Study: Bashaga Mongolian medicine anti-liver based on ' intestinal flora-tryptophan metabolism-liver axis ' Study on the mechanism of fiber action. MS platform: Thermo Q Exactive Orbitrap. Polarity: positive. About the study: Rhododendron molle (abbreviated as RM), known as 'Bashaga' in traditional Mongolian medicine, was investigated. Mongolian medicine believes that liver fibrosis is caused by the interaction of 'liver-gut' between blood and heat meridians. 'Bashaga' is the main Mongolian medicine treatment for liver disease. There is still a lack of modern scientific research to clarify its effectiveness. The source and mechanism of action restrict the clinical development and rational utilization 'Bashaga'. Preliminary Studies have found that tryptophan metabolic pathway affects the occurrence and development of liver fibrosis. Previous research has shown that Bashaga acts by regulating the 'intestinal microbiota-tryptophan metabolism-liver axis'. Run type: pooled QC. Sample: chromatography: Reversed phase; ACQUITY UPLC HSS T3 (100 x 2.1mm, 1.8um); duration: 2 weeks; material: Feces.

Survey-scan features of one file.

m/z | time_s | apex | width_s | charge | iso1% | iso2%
155.994 | 542 | 3.2e5 | 11 | - | - | -
491.374 | 542 | 3.0e5 | 50 | - | - | -
734.577 | 542 | 3.0e5 | 9 | - | - | -
201.235 | 542 | 2.3e5 | 74 | - | - | -
243.003 | 542 | 1.5e5 | 9 | - | - | -
410.312 | 542 | 1.5e5 | 13 | - | - | -
389.268 | 544 | 1.2e6 | 13 | - | - | -
487.834 | 544 | 8.9e5 | 9 | 2 | 40 | -
546.353 | 544 | 7.4e5 | 9 | 1 | 34 | -
473.309 | 544 | 6.9e5 | 19 | - | - | -
295.263 | 544 | 5.6e5 | 17 | - | - | -
287.648 | 544 | 4.3e5 | 9 | - | - | -
476.843 | 544 | 3.5e5 | 9 | - | - | -
327.289 | 544 | 2.8e5 | 9 | - | - | -
412.257 | 544 | 2.6e5 | 11 | - | - | -
492.377 | 544 | 2.1e5 | 15 | - | - | -
310.274 | 546 | 1.4e6 | 11 | - | - | -
428.152 | 546 | 1.2e6 | 13 | 1 | 19 | 98
499.324 | 546 | 8.1e5 | 13 | - | - | -
371.295 | 546 | 6.3e5 | 9 | - | - | -
293.247 | 546 | 5.7e5 | 6 | - | - | -
132.035 | 546 | 5.1e5 | 45 | - | - | -
359.202 | 546 | 3.4e5 | 22 | - | - | -
429.373 | 546 | 2.9e5 | 24 | - | - | -
870.065 | 546 | 2.6e5 | 17 | - | - | -
465.821 | 548 | 1.8e6 | 9 | - | - | -
429.282 | 548 | 1.0e6 | 9 | - | - | -
454.830 | 548 | 9.9e5 | 9 | - | - | -
697.522 | 548 | 9.2e5 | 11 | 1 | 58 | -
908.652 | 548 | 7.4e5 | 9 | - | - | -
484.473 | 548 | 5.3e5 | 13 | - | - | -
847.550 | 548 | 3.0e5 | 26 | 2 | 84 | -
892.077 | 548 | 2.9e5 | 15 | - | - | -
781.510 | 548 | 2.9e5 | 11 | - | - | -
338.342 | 548 | 2.2e5 | 17 | - | - | -
519.405 | 548 | 2.2e5 | 15 | - | - | -
229.272 | 548 | 1.5e5 | 9 | - | - | -
309.242 | 550 | 1.6e6 | 9 | - | - | -
864.625 | 550 | 1.5e6 | 11 | - | - | -
443.807 | 550 | 1.3e6 | 9 | 2 | 56 | -
441.832 | 550 | 1.2e6 | 15 | - | - | -
277.216 | 550 | 1.1e6 | 15 | - | - | -
432.817 | 550 | 6.4e5 | 9 | - | - | -
245.226 | 553 | 2.3e6 | 9 | - | - | -
411.326 | 553 | 1.6e6 | 9 | - | - | -
394.204 | 553 | 1.4e6 | 13 | - | - | -
321.240 | 553 | 1.3e6 | 9 | - | - | -
359.295 | 553 | 1.2e6 | 9 | - | - | -
825.555 | 553 | 9.4e5 | 6 | - | - | -
421.794 | 553 | 9.2e5 | 9 | - | - | -
437.231 | 553 | 8.1e5 | 11 | - | - | -
112.520 | 553 | 7.3e5 | 26 | - | - | -
410.803 | 553 | 6.6e5 | 9 | - | - | -
179.143 | 553 | 5.4e5 | 11 | - | - | -
442.333 | 553 | 3.1e5 | 11 | - | - | -
380.301 | 555 | 2.1e6 | 11 | - | - | -
432.267 | 555 | 8.8e5 | 69 | 2 | 59 | -
200.228 | 555 | 8.0e5 | 91 | - | - | -
311.258 | 555 | 5.7e5 | 15 | - | - | -
440.361 | 555 | 3.7e5 | 24 | - | - | -
341.305 | 555 | 2.9e5 | 15 | - | - | -
191.180 | 557 | 2.4e6 | 9 | - | - | -
245.190 | 557 | 2.3e6 | 9 | - | - | -
149.133 | 557 | 2.2e6 | 11 | - | - | -
161.133 | 557 | 2.2e6 | 9 | - | - | -
315.268 | 557 | 2.1e6 | 6 | - | - | -
205.159 | 557 | 2.0e6 | 6 | - | - | -
501.340 | 557 | 2.0e6 | 9 | - | - | -
147.117 | 557 | 2.0e6 | 9 | - | - | -
133.101 | 557 | 2.0e6 | 11 | - | - | -
163.148 | 557 | 1.8e6 | 9 | - | - | -
187.148 | 557 | 1.7e6 | 9 | - | - | -
135.117 | 557 | 1.6e6 | 9 | - | - | -
118.066 | 557 | 1.5e6 | 13 | - | - | -
193.159 | 557 | 1.4e6 | 11 | - | - | -
119.086 | 557 | 1.4e6 | 11 | - | - | -
159.117 | 557 | 1.3e6 | 11 | - | - | -
355.282 | 557 | 1.3e6 | 9 | - | - | -
145.101 | 557 | 1.2e6 | 11 | - | - | -
261.221 | 557 | 1.2e6 | 11 | - | - | -
257.190 | 557 | 1.1e6 | 6 | - | - | -
259.206 | 557 | 1.1e6 | 9 | - | - | -
300.290 | 557 | 1.1e6 | 6 | - | - | -
243.175 | 557 | 1.1e6 | 9 | - | - | -
109.102 | 557 | 1.1e6 | 11 | - | - | -
173.133 | 557 | 1.1e6 | 6 | - | - | -
271.206 | 557 | 1.1e6 | 6 | - | - | -
257.226 | 557 | 1.0e6 | 9 | - | - | -
285.222 | 557 | 9.6e5 | 9 | - | - | -
781.530 | 557 | 8.8e5 | 9 | 1 | 50 | -
243.211 | 557 | 8.6e5 | 9 | - | - | -
121.102 | 557 | 8.2e5 | 11 | - | - | -
231.174 | 557 | 8.0e5 | 9 | - | - | -
313.253 | 557 | 7.9e5 | 9 | - | - | -
123.117 | 557 | 7.4e5 | 13 | - | - | -
307.227 | 557 | 6.7e5 | 13 | - | - | -
467.314 | 557 | 6.7e5 | 6 | - | - | -
461.324 | 557 | 6.1e5 | 11 | - | - | -
463.243 | 557 | 5.6e5 | 11 | - | - | -
139.112 | 557 | 5.4e5 | 13 | - | - | -
